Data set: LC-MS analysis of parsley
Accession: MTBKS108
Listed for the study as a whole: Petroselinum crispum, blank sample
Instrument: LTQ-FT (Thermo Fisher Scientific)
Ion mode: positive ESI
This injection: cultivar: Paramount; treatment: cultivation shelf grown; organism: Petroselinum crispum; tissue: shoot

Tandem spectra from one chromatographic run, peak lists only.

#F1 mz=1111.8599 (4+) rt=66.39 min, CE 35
m/z INTENSITY
649.6927 12
651.1382 24
710.0613 9
738.3445 12
769.5443 27
911.7841 25
937.6812 30
942.7972 21
949.4561 26
965.2703 8
978.7751 11
1090.6934 100
1147.5172 35
1410.1976 25

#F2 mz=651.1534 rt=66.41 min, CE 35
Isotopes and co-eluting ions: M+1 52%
m/z INTENSITY
184.1839 1
271.1465 100
403.1017 2
433.1910 6
475.2098 3
501.2191 1
503.4359 1
519.1306 60
565.2014 6
632.4423 2
633.3856 3

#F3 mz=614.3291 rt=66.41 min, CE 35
m/z INTENSITY
341.6999 17
360.9984 28
369.2212 17
380.2354 16
415.4324 19
430.8630 16
449.1038 16
449.9096 23
480.4149 13
517.2774 15
534.3619 17
543.5529 17
549.0048 24
553.5687 19
569.0159 17
569.9783 21
571.1452 29
572.7676 16
595.3525 60
596.2750 100
597.5799 15
604.8218 29

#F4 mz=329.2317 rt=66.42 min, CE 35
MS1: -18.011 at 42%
m/z INTENSITY
121.0852 5
157.1891 4
186.0887 13
187.0477 8
197.1425 4
210.9753 5
251.1769 11
252.9962 20
269.0380 16
270.2234 50
283.0916 9
287.1019 15
288.0399 18
293.1794 8
296.7836 4
298.9639 6
301.3172 5
305.8870 6
308.0370 7
311.3468 100
312.1820 5
320.7567 5

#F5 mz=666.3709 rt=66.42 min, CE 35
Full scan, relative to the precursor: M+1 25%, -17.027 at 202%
m/z INTENSITY
288.9138 22
325.2983 42
403.0389 24
425.3252 32
426.2488 49
486.7686 35
520.1761 29
585.5007 54
598.3443 33
604.2276 48
608.7477 47
612.3173 45
617.7466 46
625.4498 43
631.4559 20
636.1763 28
637.8599 69
638.9417 50
647.5346 100
648.5045 89
649.6021 36
657.2256 44

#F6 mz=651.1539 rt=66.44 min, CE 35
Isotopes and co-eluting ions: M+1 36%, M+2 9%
m/z INTENSITY
184.0604 1
271.0788 100
403.2089 3
433.1922 4
475.0737 4
501.1198 3
519.2294 62
565.1849 5
632.6382 2
633.4036 1

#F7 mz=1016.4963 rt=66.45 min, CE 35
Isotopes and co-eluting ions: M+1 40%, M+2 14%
m/z INTENSITY
308.1426 81
340.7260 5
461.4856 16
511.3163 7
529.3387 20
689.6482 12
707.4022 21
725.4175 23
825.4885 6
835.8274 6
836.5408 44
854.4425 100
869.4865 13
887.3325 25
930.5586 6
941.4225 20
956.5298 6
970.0204 5
980.5414 7
982.2048 9
998.1066 27
998.7400 22

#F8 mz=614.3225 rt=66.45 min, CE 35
m/z INTENSITY
361.0538 19
401.4471 7
432.0136 20
436.0816 7
449.1870 7
452.3015 12
482.2544 12
500.2714 11
525.1827 7
534.0115 13
549.8972 14
554.3350 10
564.8803 11
567.6803 10
570.5553 15
578.4389 12
585.1767 22
586.4581 19
595.3445 46
596.3096 100
597.2640 25
605.3972 19

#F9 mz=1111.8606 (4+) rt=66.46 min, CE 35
m/z INTENSITY
537.1968 12
553.3382 11
699.8228 25
767.4570 13
769.7676 20
781.4000 33
783.8619 10
887.3954 11
961.8127 24
982.4773 20
1005.5247 12
1027.4675 100
1047.5200 13
1075.7452 29
1083.1143 14
1084.6887 68
1366.1969 35
1527.3173 27

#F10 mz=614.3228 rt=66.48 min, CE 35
m/z INTENSITY
335.3721 26
357.2827 15
361.0865 20
395.4744 11
409.9507 15
415.1473 11
432.0959 15
444.7994 18
449.9746 27
477.4610 11
521.0163 16
531.4427 27
533.6026 18
534.5701 9
541.7020 18
552.3846 13
569.5167 22
583.2870 16
586.5147 11
595.4694 66
596.3332 100
597.2849 24

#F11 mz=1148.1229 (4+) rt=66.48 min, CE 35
m/z INTENSITY
713.9605 8
770.4758 14
826.8752 27
876.7003 28
905.3110 11
912.0680 11
926.1238 21
938.6826 9
961.5654 38
962.1824 14
1102.2151 7
1121.6072 7
1194.1802 10
1334.6681 100
1335.6415 7
1370.2186 51
1419.2603 15
1419.9056 47
1468.8234 9
1469.5004 21
1525.7216 23
1674.0431 7

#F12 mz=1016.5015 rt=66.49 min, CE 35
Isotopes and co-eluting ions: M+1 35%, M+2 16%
m/z INTENSITY
308.1292 26
358.0178 5
461.5663 4
529.3779 8
555.8707 4
663.6460 4
689.5084 6
707.3981 7
725.3867 21
798.7346 3
818.6189 13
821.1971 4
824.1869 3
825.5436 6
836.4216 25
853.7977 6
854.4788 100
869.6375 5
887.3113 16
980.5917 13
998.4648 39
1000.0232 12

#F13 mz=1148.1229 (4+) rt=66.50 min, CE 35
m/z INTENSITY
811.0997 12
825.3741 13
848.5923 22
869.7590 15
876.5361 29
903.7371 12
905.0205 10
917.2715 24
926.0665 16
961.4116 32
1102.0264 17
1121.6941 38
1129.7715 13
1133.2717 21
1250.4611 14
1282.1072 10
1334.4520 100
1369.8973 43
1419.5331 49
1468.8275 10
1525.5098 22
1581.9177 20

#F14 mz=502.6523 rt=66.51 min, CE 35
m/z INTENSITY
184.9639 22
187.0347 16
233.2542 13
287.0038 22
316.3005 15
349.3523 18
353.2188 19
360.2088 23
400.2157 14
413.4930 22
437.0227 21
446.4458 17
449.1201 13
456.8666 21
466.3750 14
472.5160 30
475.4156 24
479.3717 30
484.2475 100
485.1708 73
487.6765 26
493.2846 75

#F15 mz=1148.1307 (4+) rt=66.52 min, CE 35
m/z INTENSITY
686.8265 12
770.4797 9
813.3754 13
820.1923 7
827.3179 15
867.6414 8
876.7045 37
905.4933 7
917.0010 7
926.2386 27
961.4629 24
962.2417 16
1334.6019 100
1335.6295 5
1370.1738 46
1371.1034 5
1419.3495 12
1420.1119 17
1469.2570 16
1525.4657 10
1610.1903 11
1673.6271 6

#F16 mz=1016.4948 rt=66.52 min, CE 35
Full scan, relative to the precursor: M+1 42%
m/z INTENSITY
308.1661 45
376.3262 6
511.6888 10
547.5862 8
689.3577 11
707.3950 20
725.4995 10
761.4513 7
763.5671 9
779.7686 10
818.5300 15
836.4510 37
854.3889 100
869.5769 9
887.5964 29
923.6366 6
951.9653 9
979.7825 11
980.5791 11
982.5275 9
998.2573 57
1000.4463 23

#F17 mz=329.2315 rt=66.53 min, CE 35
m/z INTENSITY
109.1175 5
120.0789 6
174.8286 7
186.0736 25
187.0476 6
215.1542 7
229.1371 6
236.2039 5
242.1046 5
251.0285 17
252.9443 24
269.2050 25
270.1280 64
271.2012 7
283.1681 17
287.3055 18
288.0274 25
297.2553 17
301.1693 7
307.0382 5
308.8314 17
311.3168 100

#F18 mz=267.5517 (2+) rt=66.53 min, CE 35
m/z INTENSITY
132.8701 7
135.3217 7
135.9936 17
150.9653 9
208.1815 6
209.3432 9
211.0763 7
212.1158 53
221.0455 67
222.9996 7
224.2061 7
225.0721 16
225.9912 31
227.0780 16
231.2095 14
235.3134 7
237.1290 8
239.1131 22
249.2124 100
250.1421 9
252.0709 8
258.3979 10

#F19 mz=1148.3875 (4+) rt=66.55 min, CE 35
m/z INTENSITY
641.4366 11
657.6018 16
705.1857 12
827.1635 18
869.5365 20
876.7598 12
912.1412 37
917.1591 9
925.9789 31
961.4845 60
1001.8492 11
1119.5596 14
1129.5585 10
1137.5375 9
1193.0256 14
1301.5782 20
1334.3226 100
1334.9354 35
1369.8975 22
1419.3226 30
1468.9780 18
1525.4218 20

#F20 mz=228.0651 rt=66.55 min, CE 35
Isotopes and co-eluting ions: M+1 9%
m/z INTENSITY
109.0952 11
124.9468 5
131.0256 5
137.1089 5
154.8702 28
156.9599 3
159.0322 4
169.0190 7
173.1039 16
183.0430 10
185.1431 13
187.0411 13
187.9811 24
192.0231 4
193.0921 6
194.1996 5
201.2123 31
208.0670 45
209.1645 11
211.0589 100
217.0144 43
217.9626 6

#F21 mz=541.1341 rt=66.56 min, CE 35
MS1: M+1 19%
m/z INTENSITY
211.0330 11
229.1152 23
231.1572 25
255.1066 36
273.0266 23
291.1315 13
314.8740 19
355.0061 13
359.0783 16
367.3102 18
369.3044 10
377.2285 45
395.1660 10
406.2589 35
466.7960 19
477.0659 14
483.3017 18
496.7807 23
497.3964 31
505.1708 19
522.3878 60
523.3786 100

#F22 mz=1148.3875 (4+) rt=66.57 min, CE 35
m/z INTENSITY
705.4733 10
761.7208 7
770.3110 12
809.8975 5
827.0664 20
876.4646 15
877.1057 9
905.1946 8
917.1195 6
926.1007 6
938.0607 6
961.8389 34
1326.2609 5
1334.5730 100
1335.4812 6
1369.8335 29
1370.4558 9
1419.6211 46
1452.9215 5
1469.1064 21
1525.6517 14
1673.9597 9

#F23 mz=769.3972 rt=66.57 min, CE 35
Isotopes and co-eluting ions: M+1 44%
m/z INTENSITY
352.1204 18
463.2615 16
561.1465 23
571.4305 38
589.4992 39
605.5396 69
606.9553 44
616.5251 17
617.7503 28
634.5662 22
635.5552 32
647.5080 30
651.5847 16
652.5982 20
694.4598 32
725.6473 16
733.2270 21
736.6484 30
737.6357 16
747.2516 17
750.8060 54
751.4648 100

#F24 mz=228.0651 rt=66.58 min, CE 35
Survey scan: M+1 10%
m/z INTENSITY
109.1494 11
112.9410 4
119.0659 5
145.0850 9
150.9900 4
154.9919 15
165.0757 4
169.0672 8
171.0378 11
173.0830 13
183.1104 18
187.0814 19
188.0577 17
193.0468 9
201.1590 30
208.0536 77
209.0096 16
211.0967 100
214.1600 6
217.1135 27
219.9587 6
225.8962 4

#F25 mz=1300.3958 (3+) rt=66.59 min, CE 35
m/z INTENSITY
704.4462 100
787.2866 89
977.0255 20
1193.4241 52
1256.0763 35
1272.8284 60
1282.6851 61
1691.9659 38
1773.2213 68

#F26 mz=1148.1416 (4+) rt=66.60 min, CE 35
m/z INTENSITY
719.6930 7
777.5806 7
848.8726 19
857.4812 6
862.7255 16
1000.4087 9
1034.9308 7
1075.7305 29
1080.8062 16
1084.1975 19
1129.4524 100
1130.6068 7
1369.8207 11
1486.2516 28
1637.7015 14
1875.3372 15

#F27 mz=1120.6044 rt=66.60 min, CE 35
m/z INTENSITY
509.3793 9
521.2874 6
541.3655 16
778.1776 47
778.7798 25
878.2866 9
929.2026 100
933.5472 33
957.7734 11
990.2090 53
995.9434 55
1005.1053 29
1031.0616 33
1048.8738 9
1073.2048 18
1074.5844 11
1075.8430 9
1086.8229 12
1110.0754 17

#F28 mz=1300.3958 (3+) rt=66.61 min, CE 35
m/z INTENSITY
641.7737 11
650.5909 49
765.6611 12
1120.5510 10
1137.5377 42
1169.8445 21
1248.7839 23
1253.7723 15
1256.2480 100
1280.1257 34
1294.0449 31
1786.6178 23

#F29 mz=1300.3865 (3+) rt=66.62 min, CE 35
m/z INTENSITY
689.8307 15
861.5088 25
888.6708 27
1026.2490 37
1083.7300 23
1138.0438 15
1167.8423 24
1265.1786 39
1267.4277 27
1281.9771 52
1283.0897 100
1322.1733 23
1508.9333 37

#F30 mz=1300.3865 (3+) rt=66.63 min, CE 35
m/z INTENSITY
420.7360 21
728.2710 25
739.6577 37
1137.1479 67
1254.6611 20
1550.3623 100
1692.2845 25

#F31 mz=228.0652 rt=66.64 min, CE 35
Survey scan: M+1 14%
m/z INTENSITY
67.0832 5
77.0757 5
85.0032 6
145.1260 10
147.1659 5
155.0099 26
159.0411 5
168.9915 8
171.1261 6
173.1646 9
183.0403 16
187.0767 30
187.9205 20
193.0165 9
201.1268 35
208.1351 100
209.1221 23
211.0388 92
212.2201 5
214.1022 11
217.1060 36
217.9982 11

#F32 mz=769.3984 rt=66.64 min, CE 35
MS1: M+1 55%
m/z INTENSITY
267.2811 28
375.4526 13
413.3500 13
423.3396 13
521.7853 11
529.3625 21
604.4820 20
605.4409 16
607.3716 11
612.5948 14
623.2363 11
659.2985 14
666.0461 11
689.2540 14
707.4653 18
718.7913 16
731.7884 14
733.5963 15
740.0759 14
741.7540 15
751.4614 100
752.5753 15

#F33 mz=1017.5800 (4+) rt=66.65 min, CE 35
m/z INTENSITY
308.2169 34
309.0608 18
656.2855 22
707.7699 21
725.6272 18
726.3030 14
769.4783 17
778.0784 37
836.5486 25
837.4927 33
854.5028 100
855.3197 44
887.5538 19
888.3286 16
942.7996 33
975.8804 24
992.9895 20
998.4373 20
999.5282 66
1174.5630 16
1247.3892 46
1269.5051 20

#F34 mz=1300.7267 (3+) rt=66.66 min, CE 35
m/z INTENSITY
963.4701 84
1156.7335 11
1211.2766 26
1246.5649 100
1259.0504 70
1267.9756 57
1281.5020 88
1282.2316 18
1408.6283 19
1550.1331 89
1890.1096 67

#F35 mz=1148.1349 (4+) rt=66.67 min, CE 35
m/z INTENSITY
550.9949 8
622.7598 6
752.6850 7
761.3721 21
770.4594 9
827.1282 40
856.5310 7
867.4365 9
876.4495 21
926.2273 27
938.2078 6
961.6726 64
1129.9617 16
1130.6509 17
1334.4446 100
1343.0767 8
1369.8085 49
1413.9265 6
1419.4038 31
1420.1910 10
1468.9094 19
1609.5833 7

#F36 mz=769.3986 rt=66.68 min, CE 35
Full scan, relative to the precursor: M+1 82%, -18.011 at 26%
m/z INTENSITY
377.3129 16
391.3676 18
463.6727 35
491.3383 17
497.4547 14
513.0956 16
582.2903 12
585.0931 13
607.3089 18
628.5583 13
639.4714 19
676.4428 12
693.2700 16
707.7372 15
723.4117 21
724.3969 13
725.1397 44
732.8261 28
733.6247 16
742.1672 15
751.2481 100
751.9283 42

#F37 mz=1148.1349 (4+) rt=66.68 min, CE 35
m/z INTENSITY
346.7976 17
535.0687 24
540.7322 24
615.6084 31
658.7748 18
659.4590 41
687.3494 29
805.9878 32
821.5189 22
863.3589 65
875.7114 16
946.7854 18
977.9686 26
982.0182 19
995.2609 26
1028.4580 31
1069.0378 26
1089.8063 24
1129.5613 100
1131.5728 47
1149.7655 25
1370.8558 23

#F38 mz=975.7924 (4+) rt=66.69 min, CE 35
m/z INTENSITY
592.4525 8
648.5009 39
665.5968 8
667.5236 10
696.0506 13
704.9003 100
799.4796 45
813.4919 24
927.6215 7
942.1465 37
942.8609 14
949.0969 8
957.4048 22
1179.4138 8
1180.1904 19
1235.4529 8
1245.8781 47
1408.8611 9
1450.9982 10
1471.7684 10
1564.0399 9
1691.8912 25

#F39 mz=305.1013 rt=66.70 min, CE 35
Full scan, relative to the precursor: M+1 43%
m/z INTENSITY
203.0081 100
287.1859 3

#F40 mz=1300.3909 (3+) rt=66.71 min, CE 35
m/z INTENSITY
478.8838 9
556.3196 11
667.3095 26
800.5223 35
1001.6407 11
1091.6873 78
1246.5753 34
1256.0762 29
1282.1943 30
1408.8553 100
1409.6219 20
1450.9075 42
1552.4130 9
1700.2664 34

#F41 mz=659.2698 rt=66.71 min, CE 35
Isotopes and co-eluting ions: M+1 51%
m/z INTENSITY
490.4644 1
504.3133 1
583.2919 1
591.4524 1
609.2497 6
615.4456 6
618.1956 1
623.1305 3
627.2440 10
641.3137 100

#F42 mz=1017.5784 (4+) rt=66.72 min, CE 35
m/z INTENSITY
726.3488 21
765.5259 17
777.9051 68
778.6036 19
786.8844 18
837.5378 19
855.3887 23
878.5743 49
879.3672 45
894.5730 16
970.7705 100
998.2825 15
999.2290 55
1055.5618 22
1063.6760 47
1076.8457 28
1120.3853 43
1154.4310 14
1155.6470 27
1156.2949 41
1183.3340 49
1247.4775 76

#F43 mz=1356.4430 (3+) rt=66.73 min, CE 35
m/z INTENSITY
1154.8423 5
1155.8693 4
1183.5092 8
1192.5542 6
1198.2756 52
1219.0242 5
1231.9639 27
1247.5054 34
1303.6656 19
1304.3230 8
1403.8097 4
1404.4999 11
1460.5204 8
1461.1754 6
1534.4417 4
1537.1105 4
1591.1576 8
1648.2554 19
1704.9587 4
1788.2377 4
1796.9855 100
1848.1193 4

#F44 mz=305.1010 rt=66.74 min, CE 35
m/z INTENSITY
203.0142 100
287.2635 2

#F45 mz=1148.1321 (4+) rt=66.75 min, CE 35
m/z INTENSITY
490.4134 45
513.7775 21
694.7814 10
820.0449 12
821.2131 44
823.4838 79
863.1266 37
866.7096 36
985.4692 11
995.1074 45
1034.6422 19
1042.5488 62
1050.7710 51
1063.6788 21
1104.2883 10
1111.1438 53
1112.6613 30
1129.5312 38
1301.3003 35
1370.1083 62
1409.2266 18
1613.4006 100

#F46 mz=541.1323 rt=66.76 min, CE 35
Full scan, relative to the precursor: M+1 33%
m/z INTENSITY
213.1270 21
306.3224 18
311.1946 16
341.2101 16
353.4046 21
373.3056 27
384.6812 11
403.2262 11
437.2059 35
454.9202 11
467.2721 18
476.4558 27
479.5496 24
481.3046 11
482.7965 17
492.7138 13
494.7474 16
496.9160 26
513.4781 21
518.4868 20
522.4224 83
523.4116 100

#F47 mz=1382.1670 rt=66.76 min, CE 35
m/z INTENSITY
824.7208 100
1200.8315 38
1337.8936 44

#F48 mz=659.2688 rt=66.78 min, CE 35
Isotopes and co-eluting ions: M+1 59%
m/z INTENSITY
504.3739 2
583.3356 1
609.3959 3
615.2587 4
623.4610 5
626.5272 2
627.3552 8
641.3189 100

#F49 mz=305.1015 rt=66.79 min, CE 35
m/z INTENSITY
203.0023 100
287.1909 3

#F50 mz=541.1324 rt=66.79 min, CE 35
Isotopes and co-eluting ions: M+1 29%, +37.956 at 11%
m/z INTENSITY
212.9660 12
214.9516 14
234.9158 9
331.1199 11
359.1448 9
369.0386 12
376.9401 14
380.3103 11
406.4616 17
410.9413 11
425.4114 10
437.2891 54
455.1789 21
467.2291 16
476.2296 10
481.3354 9
500.5745 11
513.8151 16
517.5572 11
522.1840 47
523.2230 100
524.0186 19

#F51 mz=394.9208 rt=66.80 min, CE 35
m/z INTENSITY
118.9908 2
126.9462 2
147.0437 46
155.0173 3
165.1072 5
231.1548 3
267.1407 2
281.3013 3
282.9027 2
289.8489 3
291.1529 8
292.7440 2
300.7456 3
302.0847 3
326.3125 2
335.0700 6
349.3021 2
358.3762 3
363.2435 4
374.7235 2
377.2683 100
378.0443 2

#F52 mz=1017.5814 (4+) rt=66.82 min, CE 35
m/z INTENSITY
290.3299 37
308.3314 100
663.9844 36
691.7305 25
725.9068 36
737.1265 23
765.6772 35
836.7246 28
837.7184 51
854.4897 63
855.5435 52
868.3142 30
878.6222 27
888.7101 26
970.6707 57
980.8719 39
981.5831 26
998.6138 30
1155.7786 64
1183.4707 38
1247.3318 32
1268.7891 33

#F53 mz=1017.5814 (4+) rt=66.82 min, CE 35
m/z INTENSITY
765.7280 51
777.8951 46
837.6594 19
854.8160 20
855.5989 55
879.3496 63
914.1844 43
924.1802 18
970.8052 100
981.7151 24
999.4507 73
1063.5686 52
1064.2341 26
1120.3202 72
1154.7168 66
1155.9504 34
1183.3774 72
1198.6091 21
1211.9413 21
1247.5305 50
1268.4773 31
1269.3782 33

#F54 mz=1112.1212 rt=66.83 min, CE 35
m/z INTENSITY
469.0511 10
475.0862 7
484.3069 7
535.2529 21
549.1840 17
647.9456 20
669.6484 12
696.1134 16
704.9492 100
706.0553 7
721.5857 7
826.4462 18
855.4924 8
859.4272 47
998.4446 8
1012.6783 51
1047.6604 12
1050.5143 30
1055.8766 31
1069.6902 9
1093.7753 33
1104.0990 28

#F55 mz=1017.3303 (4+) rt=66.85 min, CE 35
m/z INTENSITY
308.2866 35
524.4835 38
590.2377 25
836.5195 50
837.6351 62
850.9623 97
854.4933 92
855.4347 62
879.3583 42
914.1777 29
936.3943 34
971.1096 68
973.5178 23
981.6598 26
998.5853 58
999.6831 100
1063.8174 51
1120.1425 24
1155.7163 44
1183.4524 91
1260.0376 22
1523.0872 24

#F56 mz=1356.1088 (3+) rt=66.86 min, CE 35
m/z INTENSITY
570.6064 4
1183.5095 8
1186.4489 4
1192.3672 7
1198.3198 68
1199.0725 5
1219.1707 8
1231.9852 23
1247.2563 15
1247.9136 16
1303.5986 13
1403.9679 7
1404.7112 4
1460.6245 16
1534.5645 5
1573.9398 3
1591.1721 7
1648.2125 14
1748.0531 4
1788.1886 5
1796.9996 100
1847.3969 9

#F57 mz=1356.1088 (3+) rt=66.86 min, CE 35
m/z INTENSITY
456.1023 9
1183.3799 7
1198.1482 72
1218.8202 19
1231.6790 33
1247.4004 59
1269.4785 8
1304.0825 11
1304.9584 8
1338.1157 12
1403.9598 19
1404.5824 10
1442.0310 7
1460.0055 6
1461.0526 6
1536.5868 11
1591.0568 8
1648.0404 14
1704.6171 7
1787.8785 12
1796.7429 100
1847.0627 10

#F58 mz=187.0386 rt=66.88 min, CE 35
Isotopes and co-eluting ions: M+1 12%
m/z INTENSITY
115.0365 26
131.0019 10
142.9705 100
159.0427 18
168.9960 1

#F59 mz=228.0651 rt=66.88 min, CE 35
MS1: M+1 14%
m/z INTENSITY
130.0597 10
144.1097 9
168.0611 5
169.0723 5
170.0200 7
170.8998 4
180.0154 7
182.0095 25
184.0351 9
185.1475 7
186.0739 14
186.9753 100
192.1140 9
197.9352 5
199.2357 6
200.1669 22
207.1386 29
208.0644 26
210.1207 54
211.1626 19
215.8349 5
216.7679 9

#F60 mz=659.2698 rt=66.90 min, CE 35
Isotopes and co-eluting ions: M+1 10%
m/z INTENSITY
472.3277 1
504.1808 2
583.2005 2
599.1098 1
609.3065 4
615.3220 3
623.4094 3
627.2846 7
641.2991 100
642.1170 2
